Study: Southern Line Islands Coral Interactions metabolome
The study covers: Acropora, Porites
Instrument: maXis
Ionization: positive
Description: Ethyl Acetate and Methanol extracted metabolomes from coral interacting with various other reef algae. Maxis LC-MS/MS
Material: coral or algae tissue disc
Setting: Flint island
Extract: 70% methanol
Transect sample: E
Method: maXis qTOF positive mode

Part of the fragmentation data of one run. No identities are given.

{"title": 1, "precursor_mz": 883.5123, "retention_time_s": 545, "masses": [473.0946, 349.1266, 538.2607, 98.1086, 585.4340, 467.2854, 362.9278, 251.1312, 307.1125, 375.1747, 99.0851, 431.1685, 256.2989, 336.9616, 593.3879, 226.9463, 347.1434, 827.5341, 372.9804, 544.8472, 632.4244, 748.3942, 431.2552, 445.3477, 116.0790, 459.2435, 503.4158, 563.3486, 257.3068, 364.1688, 433.1339, 354.1691, 471.1163, 473.2808, 424.4826, 430.9205], "heights": [100, 74, 69, 67, 64, 63, 62, 61, 61, 61, 58, 58, 57, 57, 57, 56, 56, 56, 54, 54, 53, 53, 52, 52, 49, 48, 48, 48, 47, 47, 47, 46, 46, 46, 44, 44]}

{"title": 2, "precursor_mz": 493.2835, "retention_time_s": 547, "masses": [491.3118, 432.3637, 189.0882, 352.1455, 225.1196, 175.0578, 341.2389, 373.2688, 97.9216, 109.1067, 319.2097, 254.9496, 381.2286, 358.1583, 125.1290, 361.2348, 121.1030, 235.0993, 298.2384, 372.3311, 125.0934, 207.0907, 271.1434, 419.2580, 455.2436, 472.3416, 475.4006, 469.3012, 478.4695, 137.1376, 217.0875, 491.2405, 195.0963, 236.1613, 301.2045, 153.0513], "heights": [100, 53, 52, 52, 50, 47, 47, 47, 46, 46, 46, 44, 44, 41, 40, 40, 39, 39, 39, 38, 37, 37, 37, 37, 37, 37, 37, 36, 36, 35, 35, 35, 34, 34, 34, 33]}

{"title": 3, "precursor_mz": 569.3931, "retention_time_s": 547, "masses": [181.0489, 253.0699, 235.0625, 163.0729, 209.0837, 207.0677, 182.0504, 254.0681, 191.0734, 400.2343, 569.3924, 164.0801, 121.1052, 198.0854, 285.2767, 237.1838, 505.4677, 512.8152, 149.0607, 170.1107, 181.0795, 407.2331, 181.1618, 534.8305, 567.3269, 225.0718, 553.4528, 226.1062, 236.0615, 370.1987, 455.2775, 566.3799, 161.0572, 226.9507, 309.1314, 478.2910], "heights": [100, 87, 48, 47, 43, 40, 28, 27, 19, 17, 17, 17, 16, 15, 15, 15, 15, 14, 14, 14, 14, 14, 13, 13, 13, 13, 13, 12, 12, 12, 12, 12, 12, 12, 12, 12]}

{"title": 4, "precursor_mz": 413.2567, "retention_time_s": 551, "masses": [301.1427, 189.0160, 411.3447, 171.0123, 121.1011, 115.0479, 279.1268, 123.1180, 409.2971, 157.1066, 168.1593, 149.1322, 119.0835, 137.1006, 161.1363, 190.0230, 343.1948, 105.0693, 151.1443, 139.1099, 225.1590, 410.4681, 149.1055, 165.0865, 165.1556, 183.0559, 305.1247, 411.1555, 144.0978, 345.2184, 369.2618, 193.0863, 343.2243, 105.0938, 267.1244, 123.0782], "heights": [100, 46, 35, 33, 28, 25, 24, 22, 22, 21, 21, 20, 19, 19, 19, 19, 18, 18, 18, 18, 17, 17, 16, 16, 16, 16, 16, 16, 16, 16, 15, 15, 15, 14, 14, 14]}

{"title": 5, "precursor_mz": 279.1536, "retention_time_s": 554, "masses": [149.0223, 150.0304, 160.9904, 131.0875, 121.0293, 122.9016, 222.1465, 150.0889, 205.1251, 133.0983, 151.0145, 204.9791, 212.0180, 222.9987, 187.1012, 197.0112, 203.0976, 223.1176, 162.9986, 152.1123, 149.1565, 230.0896, 164.9995, 166.9921, 260.2016, 206.1126], "heights": [100, 37, 34, 22, 18, 18, 18, 17, 17, 15, 14, 14, 14, 14, 14, 14, 14, 13, 12, 11, 10, 10, 9, 6, 5, 4]}

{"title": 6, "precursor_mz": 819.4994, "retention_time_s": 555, "masses": [429.2390, 430.2418, 431.2459, 226.9498, 413.2655, 391.2810, 757.5195, 451.3732, 432.2443, 430.9061, 560.4617, 816.5352, 817.5067, 816.5988, 263.1765, 415.2617, 427.2392, 254.7814, 431.3510, 459.2917, 492.7597, 432.4801, 411.0623, 591.3200, 313.1347, 337.1629, 495.3479, 627.4096, 691.4758, 760.5292, 251.8227, 406.1979], "heights": [100, 33, 12, 9, 5, 5, 4, 4, 4, 3, 3, 3, 3, 3, 3, 3, 3, 2, 2, 2, 2, 2, 2, 2, 2, 2, 2, 2, 2, 2, 2, 2]}

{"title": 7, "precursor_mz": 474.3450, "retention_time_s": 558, "masses": [362.2314, 365.1918, 171.0678, 472.3441, 360.2178, 417.2942, 153.0552, 471.3359, 361.1960, 418.2917, 347.1780, 324.3248, 472.3873, 417.2341, 248.0929, 117.0595, 224.9860, 360.3287, 163.1107, 160.9925, 172.1121, 253.0155, 365.2853, 216.1274, 125.0226, 149.0251, 174.1143, 179.0070, 366.2050, 170.1502, 364.2336, 387.1364, 417.3542, 455.2451, 471.2883, 321.2887], "heights": [100, 50, 42, 36, 33, 32, 24, 23, 21, 19, 15, 15, 15, 14, 13, 12, 12, 12, 12, 11, 11, 11, 11, 11, 11, 11, 11, 11, 11, 10, 10, 10, 10, 10, 10, 10]}

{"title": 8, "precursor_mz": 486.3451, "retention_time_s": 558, "masses": [374.2324, 483.5297, 375.2325, 262.1064, 255.2904, 484.5352, 259.2771, 254.2807, 226.2507, 415.3601, 483.3752, 85.9637, 335.1857, 371.1158, 371.2385, 376.2339, 200.0404, 392.8950, 465.5239, 462.8487, 173.1281, 175.1163, 224.1151, 242.9949, 258.2765, 387.2108, 373.9510, 460.0396, 192.1335, 297.3387, 378.3169, 439.3242, 461.3255, 207.1630, 264.1079, 483.3029], "heights": [100, 39, 25, 15, 12, 11, 9, 8, 6, 6, 5, 5, 5, 4, 4, 4, 4, 4, 4, 4, 4, 4, 4, 4, 4, 4, 4, 4, 4, 3, 3, 3, 3, 3, 3, 3]}

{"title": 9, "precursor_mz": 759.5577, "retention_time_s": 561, "masses": [391.2830, 757.4950, 392.2845, 422.2907, 421.3253, 393.2821, 440.2956, 226.9454, 486.3619, 756.5181, 423.2996, 434.1328, 177.0968, 171.0961, 295.1618, 356.1685, 487.3499, 571.4847, 704.4265, 111.1152, 184.0776, 345.2585, 387.3310, 218.9214, 691.2606, 205.0820, 227.9537, 325.1739, 420.8857, 461.3283, 198.0852, 216.9234, 307.1405, 363.2844, 420.7878, 324.1948], "heights": [100, 32, 31, 11, 8, 7, 7, 6, 6, 6, 6, 6, 5, 5, 5, 5, 5, 5, 5, 5, 5, 5, 5, 5, 5, 4, 4, 4, 4, 4, 4, 4, 4, 4, 4, 4]}

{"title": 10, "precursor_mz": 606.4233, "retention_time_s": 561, "masses": [336.1780, 276.1562, 322.1646, 434.2853, 323.1640, 258.1496, 235.1341, 364.1715, 435.2915, 217.1176, 201.1335, 365.1730, 277.1608, 201.0065, 137.0654, 304.1553, 604.4100, 189.1322, 435.3322, 520.5745, 236.1375, 494.3120, 604.7241, 209.0431, 137.1376, 171.1143, 335.1555, 165.0530, 337.1151, 135.1173, 495.3116, 260.1573, 295.1604, 375.2519, 286.3115, 229.0940], "heights": [100, 99, 74, 66, 54, 47, 42, 41, 37, 35, 24, 24, 23, 23, 21, 21, 21, 20, 18, 18, 17, 17, 17, 17, 16, 16, 16, 16, 16, 16, 16, 15, 15, 15, 15, 15]}

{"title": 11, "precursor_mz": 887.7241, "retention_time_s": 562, "masses": [266.1385, 248.1291, 378.2635, 267.1442, 249.1292, 379.2684, 551.4406, 268.1457, 239.1223, 438.2840, 175.1111, 250.1327, 230.1190, 202.1200, 572.3970, 174.1506, 338.3439, 358.8748, 396.2647, 573.4058, 490.3943, 221.1157, 884.5793, 552.4489, 883.5833], "heights": [100, 53, 32, 25, 11, 9, 5, 4, 3, 3, 3, 3, 3, 3, 3, 2, 2, 2, 2, 2, 2, 2, 2, 2, 2]}

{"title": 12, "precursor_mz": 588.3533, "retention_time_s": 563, "masses": [240.1215, 586.4418, 274.2761, 585.3575, 585.4730, 362.2536, 133.0891, 277.1702, 283.1447, 528.3716, 345.1589, 123.0438, 291.1515, 303.1181, 251.0936, 255.1342, 111.0734, 244.2028, 311.1514, 325.0773, 332.1999, 529.9263, 161.0932, 278.2394, 390.1766, 405.2517, 544.4233, 379.2661, 419.2870, 123.0869, 125.1091, 178.1687, 446.3022, 252.1296, 397.2301, 506.4891], "heights": [100, 93, 82, 82, 79, 78, 76, 75, 75, 72, 69, 68, 68, 68, 66, 66, 65, 65, 65, 65, 65, 65, 63, 63, 63, 63, 63, 62, 62, 60, 60, 60, 60, 59, 59, 59]}
